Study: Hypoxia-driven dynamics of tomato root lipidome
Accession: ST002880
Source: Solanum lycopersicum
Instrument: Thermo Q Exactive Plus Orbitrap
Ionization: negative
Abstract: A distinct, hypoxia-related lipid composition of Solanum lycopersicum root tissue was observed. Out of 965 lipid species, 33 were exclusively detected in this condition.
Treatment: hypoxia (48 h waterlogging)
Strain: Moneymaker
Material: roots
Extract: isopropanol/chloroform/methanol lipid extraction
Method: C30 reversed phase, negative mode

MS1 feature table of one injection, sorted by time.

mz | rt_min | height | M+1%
157.8999 | 19.43 | 1.2e5 | -
158.9813 | 19.43 | 1.1e5 | -
115.9236 | 19.43 | 1.1e5 | -
115.9149 | 19.43 | 1.0e5 | -
274.8957 | 19.43 | 7.8e4 | -
144.9283 | 19.43 | 7.2e4 | -
144.9795 | 19.43 | 6.1e4 | -
417.8759 | 19.43 | 5.6e4 | -
144.8656 | 19.43 | 5.6e4 | -
242.9057 | 19.43 | 5.5e4 | -
854.5914 | 19.46 | 3.6e5 | 51
213.9101 | 19.46 | 2.3e5 | 11
874.6627 | 19.46 | 1.9e5 | 54
116.9237 | 19.46 | 7.4e4 | -
116.9312 | 19.46 | 7.3e4 | -
214.9087 | 19.46 | 7.3e4 | -
872.6381 | 19.46 | 6.2e4 | 41
115.9152 | 19.49 | 1.0e5 | -
144.9161 | 19.49 | 6.3e4 | -
190.9204 | 19.51 | 6.6e4 | -
112.9896 | 19.54 | 8.6e4 | -
111.0074 | 19.54 | 5.2e4 | -
884.6387 | 19.57 | 2.8e5 | 55
112.9448 | 19.57 | 1.9e5 | -
158.8921 | 19.57 | 8.9e4 | -
142.9278 | 19.59 | 4.6e5 | -
812.5717 | 19.59 | 3.8e5 | 64
652.5882 | 19.59 | 6.7e4 | -
196.8538 | 19.65 | 5.5e4 | -
112.9457 | 19.67 | 2.0e5 | -
212.8490 | 19.67 | 8.1e4 | -
158.9106 | 19.67 | 7.9e4 | -
856.6025 | 19.67 | 6.2e4 | -
158.9898 | 19.73 | 7.2e4 | -
872.6385 | 19.81 | 2.3e5 | 69
577.4994 | 19.81 | 7.0e4 | 36
112.9977 | 19.83 | 8.8e4 | -
146.9223 | 19.86 | 2.5e5 | -
851.6045 | 19.86 | 1.6e5 | 62
856.6518 | 19.86 | 1.1e5 | 47
158.9678 | 19.86 | 1.1e5 | -
115.9159 | 19.86 | 7.2e4 | -
164.8944 | 19.89 | 1.1e5 | -
826.5972 | 19.91 | 2.1e5 | 54
113.0232 | 19.94 | 2.8e5 | -
335.8561 | 19.94 | 8.7e4 | -
113.0223 | 19.97 | 1.9e5 | -
353.2123 | 19.97 | 1.3e5 | -
338.8576 | 19.99 | 8.0e4 | -
206.8502 | 19.99 | 5.9e4 | -
784.5865 | 20.02 | 3.0e5 | 43
228.9938 | 20.02 | 9.4e4 | -
112.9445 | 20.05 | 2.0e5 | -
998.7214 | 20.05 | 1.1e5 | 75
159.0652 | 20.10 | 1.8e5 | -
127.0388 | 20.10 | 1.1e5 | -
287.8661 | 20.16 | 5.5e4 | -
190.8876 | 20.21 | 2.3e5 | -
112.9803 | 20.21 | 1.9e5 | -
187.8880 | 20.21 | 1.5e5 | -
158.8922 | 20.21 | 1.1e5 | -
112.9975 | 20.21 | 7.1e4 | -
203.8830 | 20.21 | 6.9e4 | -
116.9318 | 20.21 | 5.5e4 | -
112.9805 | 20.23 | 1.9e5 | -
204.8820 | 20.23 | 8.0e4 | -
116.9238 | 20.26 | 7.3e4 | -
144.9163 | 20.26 | 5.3e4 | -
160.8916 | 20.29 | 2.1e5 | -
218.8774 | 20.29 | 2.0e5 | -
186.8872 | 20.29 | 8.7e4 | -
322.7977 | 20.29 | 8.6e4 | -
324.7947 | 20.29 | 5.1e4 | -
860.6384 | 20.32 | 1.4e5 | 63
158.9103 | 20.32 | 9.1e4 | -
251.8853 | 20.32 | 6.3e4 | -
216.8533 | 20.34 | 1.9e5 | -
115.9150 | 20.34 | 9.8e4 | -
417.8758 | 20.34 | 6.7e4 | -
333.8559 | 20.37 | 1.3e5 | -
712.6097 | 20.37 | 1.2e5 | 41
780.5970 | 20.37 | 9.4e4 | 56
826.5874 | 20.37 | 6.7e4 | 61
161.8930 | 20.40 | 1.1e5 | -
112.9910 | 20.40 | 5.9e4 | -
113.0240 | 20.42 | 1.3e5 | -
182.9878 | 20.45 | 1.6e5 | -
583.1363 | 20.45 | 8.9e4 | -
437.2058 | 20.48 | 2.0e5 | 31
960.7066 | 20.48 | 9.7e4 | 52
842.6725 | 20.48 | 6.8e4 | -
144.8661 | 20.48 | 5.0e4 | -
956.6655 | 20.50 | 1.2e5 | 54
543.4782 | 20.50 | 1.1e5 | 34
115.8789 | 20.50 | 8.7e4 | -
236.9298 | 20.50 | 6.6e4 | -
116.8860 | 20.50 | 6.2e4 | -
699.5896 | 20.50 | 6.0e4 | -
782.5249 | 20.50 | 6.0e4 | -
857.6107 | 20.50 | 5.7e4 | -
115.9148 | 20.53 | 9.3e4 | -
158.9813 | 20.56 | 1.0e5 | -
158.0812 | 20.56 | 6.7e4 | -
144.9286 | 20.56 | 5.9e4 | -
843.6757 | 20.56 | 5.1e4 | -
117.9177 | 20.58 | 4.2e5 | -
868.6075 | 20.58 | 4.1e5 | 51
138.0184 | 20.58 | 2.9e5 | -
407.1688 | 20.58 | 1.3e5 | 28
158.9679 | 20.58 | 1.1e5 | -
115.9601 | 20.58 | 9.6e4 | -
159.0395 | 20.58 | 9.2e4 | -
116.9681 | 20.58 | 6.8e4 | -
111.0074 | 20.58 | 5.9e4 | -
144.9792 | 20.58 | 5.5e4 | -
191.1070 | 20.58 | 5.3e4 | -
783.5993 | 20.61 | 1.0e5 | -
115.9152 | 20.61 | 9.5e4 | -
768.5976 | 20.61 | 5.2e4 | -
737.5944 | 20.64 | 1.3e5 | 49
158.9689 | 20.64 | 1.0e5 | -
313.0786 | 20.64 | 7.8e4 | -
158.9108 | 20.64 | 7.6e4 | -
239.0595 | 20.66 | 1.0e5 | -
879.6357 | 20.69 | 1.2e5 | 64
165.0399 | 20.69 | 1.1e5 | -
158.8917 | 20.69 | 6.0e4 | -
898.6542 | 20.72 | 1.2e5 | 51
223.0279 | 20.72 | 5.8e4 | -
870.6226 | 20.74 | 2.5e5 | 59
112.9976 | 20.74 | 7.5e4 | -
116.9689 | 20.74 | 5.2e4 | -
712.6101 | 20.77 | 1.6e5 | 47
826.5873 | 20.77 | 1.1e5 | 43
853.6186 | 20.77 | 1.0e5 | 35
809.6160 | 20.77 | 5.4e4 | -
780.5973 | 20.80 | 1.3e5 | 40
127.0387 | 20.83 | 1.0e5 | -
158.8921 | 20.85 | 9.2e4 | -
200.8840 | 20.85 | 6.4e4 | -
772.5864 | 20.91 | 1.3e5 | 53
810.6011 | 20.91 | 1.1e5 | 40
231.9313 | 20.96 | 3.1e5 | -
597.1887 | 20.96 | 2.7e5 | 38
248.9603 | 20.96 | 1.3e5 | -
127.0387 | 20.96 | 8.8e4 | -
146.9224 | 20.99 | 2.9e5 | -
551.1988 | 20.99 | 2.8e5 | 32
113.0230 | 20.99 | 2.8e5 | -
112.9883 | 20.99 | 2.1e5 | -
299.9192 | 20.99 | 7.3e4 | -
763.6094 | 20.99 | 7.2e4 | -
840.6123 | 21.01 | 1.2e5 | 63
112.9446 | 21.04 | 2.1e5 | -
789.6257 | 21.04 | 5.4e4 | -
527.4469 | 21.09 | 2.4e5 | 46
666.6044 | 21.09 | 5.0e4 | -
872.6834 | 21.12 | 3.0e5 | 48
224.8798 | 21.12 | 2.1e5 | -
867.6357 | 21.12 | 9.1e4 | 54
251.8853 | 21.12 | 6.2e4 | -
940.6713 | 21.12 | 5.4e4 | -
583.1364 | 21.15 | 9.1e4 | -
158.9098 | 21.15 | 7.2e4 | -
203.9404 | 21.15 | 5.0e4 | -
159.8928 | 21.17 | 1.9e5 | -
112.9459 | 21.17 | 1.8e5 | -
113.0238 | 21.17 | 1.5e5 | -
115.8790 | 21.17 | 8.1e4 | -
330.8570 | 21.17 | 7.9e4 | -
798.6015 | 21.17 | 7.0e4 | 68
332.8553 | 21.17 | 6.3e4 | -
637.5890 | 21.20 | 2.3e5 | 38
192.8897 | 21.20 | 9.8e4 | -
483.1957 | 21.20 | 7.3e4 | -
705.5768 | 21.20 | 6.9e4 | -
751.5666 | 21.20 | 6.0e4 | -
902.6939 | 21.23 | 3.6e5 | 56
136.8904 | 21.23 | 1.4e5 | -
115.9151 | 21.23 | 8.1e4 | -
216.8791 | 21.26 | 3.0e5 | -
696.6151 | 21.26 | 2.6e5 | 49
112.9801 | 21.26 | 2.0e5 | -
764.6026 | 21.26 | 1.5e5 | 59
158.9676 | 21.26 | 1.1e5 | -
112.9976 | 21.26 | 7.8e4 | -
100.9447 | 21.26 | 6.7e4 | -
201.8584 | 21.26 | 6.2e4 | -
679.5671 | 21.28 | 7.7e4 | -
196.8782 | 21.28 | 5.4e4 | -
114.9885 | 21.31 | 1.7e5 | -
158.8921 | 21.31 | 1.1e5 | -
824.6177 | 21.31 | 6.8e4 | 61
193.9306 | 21.31 | 5.2e4 | -
113.0230 | 21.34 | 2.7e5 | -
336.8557 | 21.34 | 1.3e5 | -
130.9277 | 21.36 | 2.4e5 | -
259.9007 | 21.36 | 1.2e5 | -
155.0703 | 21.36 | 6.4e4 | -
116.9682 | 21.36 | 5.5e4 | -
